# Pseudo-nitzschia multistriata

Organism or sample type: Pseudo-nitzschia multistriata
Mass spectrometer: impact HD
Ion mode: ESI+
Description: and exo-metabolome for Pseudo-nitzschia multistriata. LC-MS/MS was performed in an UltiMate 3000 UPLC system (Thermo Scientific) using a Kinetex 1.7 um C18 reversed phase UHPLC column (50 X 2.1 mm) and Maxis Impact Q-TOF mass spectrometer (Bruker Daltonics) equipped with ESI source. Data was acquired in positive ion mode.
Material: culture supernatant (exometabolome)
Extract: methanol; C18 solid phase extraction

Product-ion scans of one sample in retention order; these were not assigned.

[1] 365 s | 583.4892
mz <- c(123.005, 137.025, 165.057, 181.053, 209.053, 237.085, 295.100, 309.115, 311.132, 337.148, 339.130, 341.141, 501.374, 502.376, 558.005, 581.322, 581.464, 583.489)
intensity <- c(3, 5, 2, 5, 3, 3, 2, 3, 3, 3, 2, 3, 22, 11, 3, 2, 3, 100)

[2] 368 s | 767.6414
mz <- c(102.086, 163.042, 197.052, 209.052, 211.073, 235.108, 237.089, 251.108, 297.147, 379.172, 401.166, 439.218, 443.214, 685.427, 765.415, 765.545, 765.647, 767.641)
intensity <- c(3, 1, 1, 2, 1, 1, 2, 1, 1, 1, 1, 1, 1, 2, 4, 1, 1, 100)

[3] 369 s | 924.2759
mz <- c(167.024, 223.043, 239.074, 284.990, 286.992, 299.044, 355.058, 356.059, 357.059, 359.016, 360.016, 361.018, 371.089, 372.085, 373.075, 429.083, 430.080, 445.116)
intensity <- c(6, 9, 7, 22, 6, 32, 100, 40, 10, 33, 12, 11, 28, 13, 7, 25, 9, 15)

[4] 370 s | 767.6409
mz <- c(102.086, 123.006, 179.074, 181.053, 193.059, 197.052, 223.077, 237.088, 245.061, 255.101, 255.216, 265.088, 369.166, 473.283, 685.435, 686.444, 765.426, 767.642)
intensity <- c(4, 1, 1, 1, 1, 1, 1, 1, 1, 1, 1, 1, 1, 1, 1, 1, 4, 100)

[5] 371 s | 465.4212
mz <- c(163.038, 177.059, 193.056, 237.090, 238.092, 279.141, 295.097, 295.138, 298.332, 323.137, 335.172, 383.299, 405.212, 462.361, 462.398, 463.295, 463.386, 465.420)
intensity <- c(3, 3, 5, 5, 2, 3, 3, 3, 2, 3, 2, 2, 2, 3, 4, 7, 4, 100)

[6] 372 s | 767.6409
mz <- c(102.085, 103.088, 123.004, 209.052, 241.082, 256.219, 277.124, 295.135, 403.190, 421.216, 473.285, 474.288, 481.231, 685.424, 765.422, 765.620, 767.641)
intensity <- c(3, 1, 1, 1, 1, 1, 1, 1, 1, 1, 1, 1, 1, 1, 2, 1, 100)

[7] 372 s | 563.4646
mz <- c(88.068, 111.003, 123.002, 153.021, 181.020, 191.079, 209.092, 210.097, 219.076, 237.090, 238.096, 255.101, 282.258, 291.144, 519.255, 523.397, 561.397)
intensity <- c(4, 3, 4, 6, 8, 8, 100, 12, 5, 47, 4, 5, 3, 3, 4, 3, 8)

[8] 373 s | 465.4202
mz <- c(95.043, 109.062, 123.003, 163.042, 181.060, 195.073, 209.052, 237.087, 263.179, 277.125, 293.120, 298.332, 383.302, 462.406, 463.238, 463.292, 463.386, 465.422)
intensity <- c(2, 2, 2, 2, 2, 2, 3, 4, 2, 2, 2, 2, 3, 3, 3, 4, 3, 100)

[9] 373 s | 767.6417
mz <- c(102.087, 197.051, 209.053, 211.069, 223.072, 255.101, 256.216, 295.133, 323.135, 341.145, 351.146, 473.284, 474.295, 685.433, 765.424, 767.642)
intensity <- c(2, 1, 1, 1, 1, 1, 1, 1, 1, 1, 1, 1, 1, 1, 2, 100)

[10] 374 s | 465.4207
mz <- c(81.025, 95.041, 121.064, 123.004, 137.020, 209.054, 237.086, 249.121, 295.097, 303.172, 349.150, 383.307, 407.188, 463.232, 463.259, 463.299, 463.397, 465.421)
intensity <- c(2, 3, 3, 7, 4, 5, 4, 3, 4, 3, 3, 5, 2, 3, 5, 6, 5, 100)

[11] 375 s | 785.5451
mz <- c(122.059, 123.060, 124.051, 253.086, 253.118, 283.248, 313.148, 451.279, 495.265, 513.281, 514.286, 515.284, 649.411, 650.411, 651.428, 663.470, 783.623, 785.546)
intensity <- c(88, 12, 14, 5, 5, 12, 5, 5, 12, 100, 35, 16, 73, 21, 6, 7, 6, 95)

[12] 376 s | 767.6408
mz <- c(102.086, 108.040, 123.004, 184.037, 197.052, 295.133, 311.127, 379.130, 439.238, 441.256, 467.235, 474.289, 685.435, 686.433, 765.436, 765.540, 765.635, 767.641)
intensity <- c(6, 1, 1, 1, 1, 1, 1, 1, 1, 1, 1, 2, 1, 1, 3, 1, 1, 100)

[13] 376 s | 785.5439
mz <- c(122.059, 123.006, 123.060, 124.049, 173.125, 209.053, 237.087, 283.249, 311.131, 513.283, 514.283, 515.281, 551.326, 607.392, 649.412, 650.414, 651.412, 785.547)
intensity <- c(53, 8, 5, 9, 5, 6, 6, 7, 6, 80, 22, 7, 7, 6, 71, 33, 11, 100)

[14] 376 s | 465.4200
mz <- c(107.043, 111.078, 123.003, 193.057, 195.068, 205.061, 235.106, 237.086, 319.173, 383.304, 385.169, 405.215, 462.404, 463.221, 463.256, 463.299, 463.397, 465.422)
intensity <- c(6, 7, 8, 6, 7, 6, 11, 9, 7, 6, 7, 9, 12, 7, 9, 7, 13, 100)

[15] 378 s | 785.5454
mz <- c(122.059, 123.005, 124.049, 197.047, 209.056, 345.083, 451.270, 481.213, 495.259, 513.280, 514.287, 515.281, 551.325, 607.390, 649.410, 650.415, 651.416, 785.544)
intensity <- c(49, 4, 10, 4, 4, 8, 4, 4, 6, 100, 29, 8, 4, 6, 83, 26, 9, 95)

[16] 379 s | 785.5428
mz <- c(122.059, 124.050, 345.084, 451.282, 481.247, 495.265, 513.280, 514.286, 515.287, 607.389, 649.412, 650.413, 651.412, 785.542)
intensity <- c(31, 6, 7, 3, 4, 3, 98, 29, 9, 5, 74, 29, 8, 100)

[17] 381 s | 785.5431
mz <- c(122.059, 123.062, 124.049, 345.088, 427.217, 481.228, 513.281, 514.284, 515.286, 551.330, 649.413, 650.414, 651.415, 663.451, 785.547)
intensity <- c(37, 5, 4, 8, 4, 3, 100, 25, 4, 4, 76, 24, 7, 3, 75)

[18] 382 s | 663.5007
mz <- c(109.024, 173.048, 193.056, 201.141, 257.208, 373.232, 374.236, 375.231, 391.242, 392.242, 393.233, 439.195, 495.260, 496.268, 551.326, 607.388, 661.360, 661.475)
intensity <- c(7, 4, 5, 8, 4, 100, 28, 7, 65, 10, 5, 13, 31, 6, 25, 10, 21, 4)

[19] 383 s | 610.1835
mz <- c(72.999, 91.013, 149.011, 167.025, 239.073, 284.992, 285.994, 299.045, 300.048, 301.044, 303.003, 355.058, 356.057, 357.057, 359.016, 373.072, 418.986, 420.984)
intensity <- c(10, 8, 9, 33, 70, 62, 9, 51, 11, 9, 10, 100, 37, 17, 8, 8, 33, 9)

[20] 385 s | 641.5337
mz <- c(85.020, 123.002, 181.053, 193.054, 195.072, 197.053, 209.058, 211.067, 251.106, 255.101, 283.239, 329.144, 341.144, 559.517, 560.519, 639.367, 639.411, 641.533)
intensity <- c(3, 3, 3, 3, 3, 3, 4, 3, 5, 2, 3, 4, 3, 10, 4, 3, 4, 100)

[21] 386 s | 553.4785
mz <- c(123.003, 136.085, 137.024, 181.057, 193.055, 209.053, 235.115, 237.090, 251.108, 295.134, 307.133, 323.127, 513.397, 550.625, 551.348, 551.460, 551.629, 553.478)
intensity <- c(6, 2, 4, 2, 4, 3, 3, 8, 4, 3, 3, 3, 3, 22, 9, 10, 9, 100)

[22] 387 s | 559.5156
mz <- c(88.067, 123.003, 181.051, 197.051, 209.054, 211.069, 221.091, 237.094, 255.101, 271.092, 283.100, 295.138, 297.117, 519.254, 520.270, 557.416, 557.494, 559.515)
intensity <- c(2, 2, 1, 1, 1, 1, 1, 1, 1, 1, 1, 1, 1, 3, 1, 2, 2, 100)

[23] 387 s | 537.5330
mz <- c(281.277, 282.262, 283.265, 293.120, 299.289, 307.097, 363.156, 497.273, 498.280)
intensity <- c(15, 100, 18, 4, 12, 3, 4, 8, 3)

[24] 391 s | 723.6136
mz <- c(495.263, 496.268, 551.323, 552.333, 607.389, 608.397, 663.448, 685.437, 686.440, 687.445, 721.392, 723.613)
intensity <- c(11, 3, 12, 6, 12, 7, 6, 73, 23, 4, 4, 100)

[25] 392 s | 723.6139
mz <- c(495.259, 496.264, 551.326, 552.329, 607.391, 608.393, 663.454, 664.459, 685.437, 686.440, 687.449, 723.613)
intensity <- c(9, 3, 9, 4, 9, 4, 4, 3, 63, 19, 2, 100)

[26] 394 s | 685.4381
mz <- c(683.589, 685.437)
intensity <- c(1, 100)

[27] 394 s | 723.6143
mz <- c(495.261, 496.263, 551.326, 552.329, 607.390, 608.392, 663.453, 664.458, 685.438, 686.441, 687.444, 723.614)
intensity <- c(13, 5, 15, 6, 13, 6, 9, 3, 100, 31, 3, 50)

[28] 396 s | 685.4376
mz <- c(685.437)
intensity <- c(100)

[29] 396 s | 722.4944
mz <- c(439.196, 495.261, 496.265, 551.326, 552.329, 607.391, 608.393, 663.454, 664.459, 685.437, 686.441)
intensity <- c(5, 24, 7, 30, 10, 25, 10, 15, 7, 100, 21)

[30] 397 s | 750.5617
mz <- c(84.035, 86.052, 88.067, 89.071, 439.193, 495.263, 496.256, 551.330, 552.332, 607.391, 608.394, 609.394, 663.455, 664.464)
intensity <- c(3, 5, 100, 5, 5, 18, 3, 16, 6, 16, 9, 3, 15, 4)

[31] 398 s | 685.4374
mz <- c(685.437)
intensity <- c(100)

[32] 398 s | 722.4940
mz <- c(439.196, 495.261, 496.264, 551.326, 552.329, 607.391, 608.394, 663.455, 664.459, 685.437, 686.441)
intensity <- c(4, 23, 7, 25, 9, 22, 9, 13, 6, 100, 21)

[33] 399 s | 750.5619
mz <- c(86.051, 88.067, 89.069, 90.048, 439.199, 495.259, 551.325, 552.321, 607.388, 608.394, 663.454, 664.468)
intensity <- c(4, 100, 4, 3, 4, 13, 13, 3, 11, 6, 10, 7)

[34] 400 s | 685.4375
mz <- c(685.437)
intensity <- c(100)

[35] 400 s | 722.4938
mz <- c(439.196, 495.261, 496.264, 551.326, 552.329, 607.390, 608.395, 663.455, 664.458, 685.437, 686.441)
intensity <- c(5, 24, 7, 28, 10, 24, 10, 14, 7, 100, 20)

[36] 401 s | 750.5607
mz <- c(86.053, 88.067, 89.070, 90.049, 439.199, 495.261, 496.267, 551.324, 552.330, 607.388, 608.395, 663.452, 664.459)
intensity <- c(6, 100, 9, 4, 3, 16, 9, 19, 9, 13, 5, 10, 6)

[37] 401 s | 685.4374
mz <- c(685.438)
intensity <- c(100)

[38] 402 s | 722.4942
mz <- c(439.195, 495.261, 496.264, 551.326, 552.329, 607.390, 608.395, 663.454, 664.458, 685.437, 686.441)
intensity <- c(4, 19, 7, 24, 8, 20, 8, 10, 6, 100, 19)

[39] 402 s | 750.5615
mz <- c(86.050, 88.068, 89.072, 197.050, 237.089, 495.265, 496.260, 551.324, 552.331, 607.388, 608.395, 663.462, 747.453, 748.457, 750.557)
intensity <- c(9, 100, 6, 4, 4, 5, 4, 12, 6, 9, 6, 6, 13, 3, 4)

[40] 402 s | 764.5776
mz <- c(100.069, 102.086, 103.089, 123.002, 137.021, 495.260, 551.326, 552.320, 607.394, 608.397, 663.459, 664.452)
intensity <- c(8, 100, 9, 5, 4, 7, 11, 4, 11, 5, 4, 3)

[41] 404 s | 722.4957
mz <- c(439.195, 495.261, 496.264, 551.326, 552.331, 607.391, 608.395, 663.456, 664.460, 685.438, 686.440)
intensity <- c(4, 20, 8, 23, 10, 21, 8, 12, 4, 100, 21)

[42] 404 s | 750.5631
mz <- c(88.067, 89.071, 123.006, 193.055, 195.073, 197.050, 251.107, 255.102, 325.148, 413.163, 495.257, 496.263, 551.330, 607.400, 663.453, 747.453, 748.453, 750.560)
intensity <- c(100, 7, 8, 5, 5, 9, 5, 7, 5, 4, 9, 4, 9, 7, 8, 51, 33, 5)

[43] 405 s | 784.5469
mz <- c(122.059, 123.063, 124.049, 495.261, 551.328, 552.327, 607.391, 663.448)
intensity <- c(100, 10, 14, 6, 7, 3, 9, 5)

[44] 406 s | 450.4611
mz <- c(88.031, 123.005, 277.121, 368.377, 369.381, 391.199, 448.391, 450.461)
intensity <- c(4, 4, 3, 100, 15, 3, 6, 41)

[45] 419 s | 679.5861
mz <- c(123.005, 195.071, 279.137, 295.136, 357.141, 439.195, 495.261, 496.263, 551.326, 552.328, 607.389, 608.391, 663.455, 664.459, 677.300, 677.362, 677.483, 679.586)
intensity <- c(1, 1, 1, 1, 1, 1, 4, 1, 6, 2, 3, 2, 2, 1, 1, 2, 2, 100)

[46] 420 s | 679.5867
mz <- c(123.003, 235.111, 323.132, 365.186, 439.194, 440.203, 495.261, 496.271, 551.326, 552.331, 607.388, 608.393, 663.457, 664.455, 677.365, 677.478, 679.587)
intensity <- c(1, 1, 1, 1, 1, 1, 3, 1, 4, 1, 2, 1, 1, 1, 1, 1, 100)

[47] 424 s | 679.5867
mz <- c(123.003, 181.060, 193.059, 209.051, 323.131, 452.400, 480.436, 495.257, 496.273, 551.326, 552.334, 607.393, 608.398, 663.460, 677.366, 677.479, 677.556, 679.586)
intensity <- c(1, 1, 1, 1, 1, 1, 1, 4, 1, 3, 1, 2, 1, 2, 1, 1, 1, 100)

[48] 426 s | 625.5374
mz <- c(122.058, 123.005, 137.023, 181.057, 221.090, 237.090, 253.085, 393.956, 455.983, 475.993, 477.990, 540.003, 541.005, 558.012, 622.029, 623.033, 624.033, 625.538)
intensity <- c(1, 2, 1, 1, 1, 2, 1, 1, 2, 2, 2, 4, 2, 2, 37, 11, 3, 100)

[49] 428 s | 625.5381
mz <- c(124.011, 195.076, 197.051, 223.072, 237.088, 271.098, 329.139, 415.965, 457.975, 475.986, 477.986, 540.003, 558.009, 622.030, 623.035, 623.379, 624.032, 625.538)
intensity <- c(1, 1, 1, 1, 2, 1, 1, 2, 1, 2, 2, 6, 1, 27, 7, 1, 3, 100)

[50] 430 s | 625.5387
mz <- c(193.055, 237.085, 253.084, 331.943, 341.145, 393.957, 413.963, 455.978, 475.987, 477.990, 540.005, 541.006, 558.021, 622.028, 623.031, 623.519, 624.033, 625.537)
intensity <- c(1, 1, 2, 2, 1, 3, 1, 2, 1, 3, 3, 2, 1, 29, 10, 4, 3, 100)

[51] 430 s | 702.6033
mz <- c(123.006, 137.021, 195.072, 197.053, 227.178, 255.097, 255.212, 256.215, 309.154, 309.264, 397.179, 452.404, 453.405, 480.437, 481.440, 482.440, 699.619, 702.603)
intensity <- c(8, 3, 3, 5, 32, 4, 19, 6, 3, 6, 3, 63, 14, 100, 27, 10, 4, 47)

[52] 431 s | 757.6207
mz <- c(94.021, 121.021, 123.004, 137.020, 195.072, 209.055, 267.100, 329.140, 381.178, 385.171, 443.212, 452.398, 480.433, 534.485, 535.484, 755.384, 755.655, 757.621)
intensity <- c(3, 2, 4, 2, 3, 3, 2, 3, 2, 3, 2, 5, 2, 12, 5, 2, 2, 100)

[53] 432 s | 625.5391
mz <- c(123.004, 197.051, 211.068, 307.139, 331.942, 393.952, 415.958, 475.996, 477.980, 540.002, 558.018, 622.029, 623.032, 623.313, 623.397, 623.524, 624.036, 625.538)
intensity <- c(2, 3, 2, 2, 3, 2, 3, 2, 3, 11, 4, 52, 22, 2, 2, 13, 6, 100)

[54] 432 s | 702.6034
mz <- c(123.003, 137.021, 195.071, 197.053, 227.177, 228.181, 253.083, 255.211, 309.265, 310.271, 452.403, 453.401, 454.404, 480.436, 481.437, 482.444, 699.627, 702.604)
intensity <- c(4, 4, 4, 3, 24, 4, 3, 13, 8, 3, 54, 14, 5, 100, 38, 7, 4, 36)

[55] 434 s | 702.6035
mz <- c(123.005, 137.022, 223.073, 227.177, 255.212, 283.095, 309.267, 310.268, 323.131, 329.139, 452.403, 453.405, 480.436, 481.439, 482.443, 700.643, 702.602)
intensity <- c(5, 4, 3, 37, 17, 4, 9, 5, 3, 5, 68, 22, 100, 40, 9, 4, 56)

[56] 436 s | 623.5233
mz <- c(123.004, 209.052, 235.103, 247.915, 323.135, 331.936, 393.965, 413.971, 455.980, 457.975, 475.990, 477.983, 540.004, 541.004, 558.014, 621.424, 621.541, 623.522)
intensity <- c(3, 2, 1, 2, 2, 2, 3, 3, 4, 2, 3, 6, 16, 2, 4, 4, 1, 100)

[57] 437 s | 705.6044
mz <- c(137.023, 177.057, 197.054, 227.177, 452.406, 453.405, 480.436, 481.439, 482.442, 495.262, 607.389, 663.465, 702.604, 703.354, 703.412, 703.487, 703.608, 705.605)
intensity <- c(3, 3, 5, 8, 16, 5, 34, 14, 3, 6, 5, 4, 16, 4, 7, 4, 7, 100)

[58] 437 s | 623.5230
mz <- c(137.022, 181.056, 209.053, 267.102, 295.133, 311.130, 331.940, 393.961, 413.967, 415.969, 455.985, 475.989, 477.984, 540.001, 541.001, 558.014, 621.417, 623.523)
intensity <- c(2, 1, 1, 1, 1, 1, 2, 2, 3, 2, 2, 2, 5, 12, 2, 5, 2, 100)

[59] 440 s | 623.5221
mz <- c(123.008, 197.051, 211.067, 237.089, 295.134, 331.942, 351.945, 393.963, 415.964, 455.983, 475.987, 477.983, 540.004, 541.008, 558.015, 620.437, 621.417, 623.523)
intensity <- c(2, 2, 1, 2, 1, 2, 1, 2, 1, 3, 4, 6, 10, 2, 5, 1, 4, 100)

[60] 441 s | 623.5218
mz <- c(123.004, 181.056, 209.052, 237.088, 293.123, 295.135, 323.132, 393.962, 413.969, 415.960, 455.981, 475.987, 477.981, 540.002, 558.013, 621.318, 621.414, 623.522)
intensity <- c(3, 2, 3, 3, 2, 2, 2, 5, 2, 3, 4, 5, 7, 17, 4, 3, 3, 100)

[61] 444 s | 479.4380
mz <- c(123.003, 179.040, 183.034, 193.057, 207.039, 209.054, 235.111, 237.089, 251.107, 267.095, 279.104, 281.080, 293.118, 477.264, 477.311, 477.350, 477.421, 479.439)
intensity <- c(3, 5, 3, 4, 3, 6, 6, 6, 5, 3, 4, 3, 5, 4, 4, 4, 4, 100)

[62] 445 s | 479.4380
mz <- c(123.003, 173.049, 177.061, 195.075, 207.111, 219.080, 237.087, 277.122, 291.138, 293.157, 309.152, 311.137, 393.224, 419.232, 476.419, 477.238, 477.285, 479.438)
intensity <- c(4, 3, 3, 3, 3, 2, 6, 3, 2, 3, 3, 3, 2, 2, 3, 4, 3, 100)

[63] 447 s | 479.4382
mz <- c(123.002, 137.023, 181.052, 207.077, 221.056, 223.068, 235.109, 237.089, 267.100, 277.124, 293.128, 351.165, 476.411, 477.199, 477.258, 477.316, 477.420, 479.438)
intensity <- c(2, 2, 2, 3, 2, 2, 4, 3, 3, 2, 2, 3, 2, 5, 6, 2, 3, 100)

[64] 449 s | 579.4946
mz <- c(123.004, 137.020, 138.029, 179.039, 195.097, 209.055, 211.068, 237.088, 249.088, 269.117, 279.142, 282.263, 303.102, 311.134, 333.156, 577.308, 577.392, 579.494)
intensity <- c(2, 1, 1, 1, 1, 1, 1, 1, 1, 1, 1, 1, 1, 1, 1, 1, 1, 100)

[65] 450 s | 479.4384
mz <- c(123.003, 123.040, 137.022, 179.037, 179.074, 205.059, 209.049, 221.092, 223.039, 233.091, 237.086, 251.103, 277.117, 291.136, 391.163, 477.196, 477.259, 479.436)
intensity <- c(6, 6, 8, 5, 6, 5, 6, 4, 4, 4, 10, 4, 8, 5, 4, 5, 7, 100)

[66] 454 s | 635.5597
mz <- c(102.088, 121.026, 123.004, 137.022, 181.055, 195.074, 237.088, 251.104, 255.100, 267.102, 271.101, 279.099, 295.131, 311.129, 357.133, 633.348, 633.461, 635.559)
intensity <- c(1, 1, 1, 1, 1, 1, 1, 1, 1, 1, 1, 1, 1, 1, 1, 2, 3, 100)

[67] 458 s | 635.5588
mz <- c(122.060, 123.004, 137.020, 211.074, 223.067, 237.090, 239.127, 265.089, 283.096, 295.138, 309.114, 311.134, 329.148, 345.140, 351.166, 633.337, 633.456, 635.559)
intensity <- c(2, 2, 1, 1, 1, 1, 2, 1, 1, 2, 2, 1, 2, 2, 1, 4, 3, 100)

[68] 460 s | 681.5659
mz <- c(123.003, 177.060, 193.058, 195.072, 197.051, 235.107, 285.252, 439.206, 495.263, 496.267, 551.322, 552.334, 607.389, 608.395, 663.462, 664.457, 679.449, 681.566)
intensity <- c(3, 2, 2, 3, 4, 2, 2, 2, 6, 3, 7, 2, 6, 3, 2, 2, 3, 100)

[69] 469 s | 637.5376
mz <- c(123.003, 181.055, 183.033, 209.052, 295.127, 307.140, 323.129, 329.143, 455.325, 635.401, 635.564, 637.537)
intensity <- c(1, 1, 1, 1, 1, 1, 1, 1, 1, 1, 1, 100)

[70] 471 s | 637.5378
mz <- c(123.002, 181.055, 209.052, 283.248, 637.537)
intensity <- c(1, 1, 1, 1, 100)

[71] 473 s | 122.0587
mz <- c(76.990, 79.008, 81.023, 94.020, 95.006, 105.005, 106.024, 107.032, 122.059)
intensity <- c(10, 10, 5, 6, 7, 8, 17, 24, 100)

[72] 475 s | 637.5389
mz <- c(123.005, 137.022, 177.058, 181.053, 193.058, 197.051, 211.068, 237.124, 265.087, 271.097, 283.244, 284.255, 321.187, 341.140, 367.159, 369.186, 634.452, 637.538)
intensity <- c(1, 1, 1, 1, 1, 1, 1, 1, 1, 1, 1, 1, 1, 1, 1, 1, 1, 100)

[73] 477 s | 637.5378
mz <- c(123.007, 179.042, 193.058, 195.070, 197.054, 235.107, 237.081, 255.098, 267.103, 271.096, 307.134, 309.160, 323.130, 327.124, 335.169, 337.144, 635.557, 637.538)
intensity <- c(2, 1, 1, 1, 1, 2, 2, 1, 1, 1, 1, 1, 1, 1, 1, 1, 1, 100)

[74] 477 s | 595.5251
mz <- c(122.059, 123.004, 124.011, 177.058, 181.052, 193.060, 209.049, 223.070, 253.119, 267.103, 293.117, 307.133, 310.300, 323.130, 593.282, 593.360, 593.538, 595.526)
intensity <- c(3, 2, 2, 2, 2, 2, 2, 2, 1, 1, 1, 1, 1, 2, 1, 2, 13, 100)
